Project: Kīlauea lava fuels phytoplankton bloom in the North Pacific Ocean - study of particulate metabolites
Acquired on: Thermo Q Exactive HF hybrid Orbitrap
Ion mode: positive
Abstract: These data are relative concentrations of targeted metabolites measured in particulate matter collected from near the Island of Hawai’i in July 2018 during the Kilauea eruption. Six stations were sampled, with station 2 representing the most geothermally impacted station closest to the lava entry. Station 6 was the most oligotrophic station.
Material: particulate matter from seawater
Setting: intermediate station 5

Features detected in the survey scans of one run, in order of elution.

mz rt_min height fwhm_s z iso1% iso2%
167.548 1.14 4.7e4 4 - - -
315.944 1.14 3.9e4 4 - - -
181.026 1.15 1.1e5 2 - - -
213.969 1.15 9.0e4 12 - - -
156.014 1.15 5.1e4 11 - - -
367.150 1.15 5.0e4 2 - - -
286.949 1.15 4.5e4 3 - - -
214.900 1.15 4.2e4 3 - - -
299.930 1.15 3.8e4 4 - - -
162.077 1.16 8.4e5 3 1 7 -
188.165 1.16 3.6e5 3 - - -
203.139 1.16 2.5e5 5 - - -
286.142 1.16 1.3e5 4 - - -
236.985 1.16 1.2e5 129 - - -
145.051 1.16 8.4e4 3 - - -
180.574 1.16 6.4e4 4 - - -
270.121 1.16 5.8e4 3 - - -
121.101 1.16 5.5e4 77 - - -
354.033 1.16 5.0e4 5 - - -
291.141 1.16 5.0e4 3 - - -
307.126 1.16 4.3e5 3 1 15 -
260.161 1.16 2.3e5 5 - - -
381.066 1.16 6.4e4 2 - - -
208.859 1.16 4.5e4 4 - - -
171.063 1.16 4.1e4 2 - - -
137.065 1.16 3.5e4 2 - - -
233.150 1.17 1.6e5 5 - - -
111.044 1.17 7.9e4 50 - - -
222.604 1.17 6.3e4 3 - - -
239.917 1.17 5.2e4 14 - - -
487.179 1.17 4.4e4 2 - - -
171.008 1.17 3.3e4 5 - - -
200.164 1.17 5.7e4 2 - - -
258.818 1.17 4.3e4 3 - - -
165.091 1.18 4.8e4 2 - - -
113.108 1.18 4.1e4 9 - - -
126.956 1.18 3.7e4 4 - - -
216.095 1.18 1.2e5 56 - - -
179.068 1.18 4.9e4 10 - - -
129.053 1.18 4.4e4 55 - - -
129.053 1.18 4.2e4 12 - - -
222.008 1.18 4.2e4 3 - - -
330.863 1.18 3.9e4 8 - - -
161.096 1.18 3.8e4 2 - - -
169.066 1.18 3.6e4 3 - - -
313.176 1.19 1.3e5 3 - - -
187.094 1.19 8.7e4 2 - - -
285.646 1.19 8.2e4 3 - - -
213.283 1.19 4.2e4 4 - - -
336.859 1.19 3.5e4 5 - - -
151.937 1.19 8.5e4 83 - - -
108.081 1.19 6.0e4 25 - - -
170.994 1.19 4.3e4 28 - - -
106.066 1.19 4.3e4 53 - - -
194.010 1.19 3.9e4 3 - - -
160.023 1.20 6.9e4 3 - - -
181.122 1.20 4.5e4 97 - - -
151.075 1.20 4.2e4 40 - - -
180.052 1.20 2.9e5 3 - - -
204.049 1.20 1.1e5 3 - - -
181.097 1.20 9.1e4 3 - - -
162.015 1.20 5.1e4 7 - - -
245.113 1.20 3.7e4 4 - - -
135.102 1.21 5.5e5 3 - - -
198.062 1.21 2.1e5 3 - - -
122.060 1.21 1.8e5 1 - - -
181.059 1.21 6.7e4 3 - - -
180.159 1.21 4.7e4 2 - - -
117.091 1.21 4.2e4 1 - - -
193.084 1.21 3.7e4 3 - - -
237.075 1.21 1.2e5 30 - - -
194.123 1.21 8.0e4 3 - - -
166.943 1.21 7.4e4 69 - - -
99.014 1.21 6.0e4 3 - - -
155.070 1.21 5.7e4 71 - - -
249.946 1.21 4.2e4 19 - - -
181.083 1.21 3.7e4 2 - - -
127.039 1.21 3.5e4 4 - - -
105.070 1.21 3.3e4 4 - - -
269.113 1.22 7.8e4 3 - - -
294.145 1.22 7.4e4 3 - - -
111.522 1.22 4.3e4 9 - - -
151.979 1.22 3.6e4 7 - - -
233.959 1.22 3.5e4 3 - - -
137.046 1.23 4.8e5 3 - - -
149.940 1.23 2.6e5 121 - - -
322.187 1.23 9.8e4 3 - - -
275.075 1.23 5.5e4 2 - - -
119.086 1.23 5.0e4 127 - - -
316.053 1.23 4.4e4 15 - - -
101.097 1.23 4.1e4 3 - - -
159.969 1.23 4.1e5 157 - - -
110.522 1.23 1.2e5 5 - - -
159.011 1.23 5.0e4 23 - - -
382.837 1.23 4.5e4 6 - - -
171.063 1.23 4.3e4 5 - - -
235.100 1.24 1.2e5 3 - - -
133.927 1.24 4.6e4 83 - - -
165.090 1.24 3.7e4 2 - - -
215.897 1.24 4.6e4 4 - - -
